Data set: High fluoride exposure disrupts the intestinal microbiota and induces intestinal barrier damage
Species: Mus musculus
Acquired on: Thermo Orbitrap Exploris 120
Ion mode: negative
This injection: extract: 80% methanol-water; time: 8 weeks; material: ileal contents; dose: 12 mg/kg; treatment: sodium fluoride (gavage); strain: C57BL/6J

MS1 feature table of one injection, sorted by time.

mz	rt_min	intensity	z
449.2420	5.54	4.9e5	-
516.1488	5.54	4.3e5	-
415.2804	5.55	1.5e6	1
234.8194	5.55	7.6e5	-
609.3633	5.55	4.5e5	1
741.5289	5.55	4.9e5	1
847.6077	5.55	4.8e5	1
776.5123	5.55	4.0e5	-
452.2771	5.56	9.7e5	-
834.5019	5.56	6.0e5	-
316.7782	5.56	5.8e5	-
495.3641	5.56	5.3e5	-
193.8151	5.56	5.0e5	-
482.2512	5.56	4.2e5	-
615.3166	5.56	9.2e5	1
449.1627	5.56	7.7e5	1
455.3157	5.57	3.4e6	1
501.3213	5.57	1.6e6	1
317.2115	5.57	1.3e6	1
504.3685	5.57	2.7e6	1
606.5094	5.57	5.1e5	1
604.2934	5.57	4.5e5	-
611.3790	5.58	7.9e5	1
638.2779	5.58	1.6e6	1
612.2600	5.58	9.4e5	1
508.3551	5.58	6.6e5	-
574.3296	5.58	4.7e5	1
530.3012	5.58	4.4e5	1
277.1440	5.59	7.1e5	1
329.2149	5.59	5.7e5	1
649.3430	5.59	2.3e6	1
721.2733	5.59	4.3e5	1
473.3264	5.59	4.0e5	1
411.1470	5.60	7.7e5	-
333.2043	5.60	4.4e5	-
418.2953	5.60	9.8e5	1
335.2221	5.60	8.5e5	1
495.3320	5.60	7.4e5	1
449.3266	5.60	5.8e5	1
371.1520	5.61	1.9e6	1
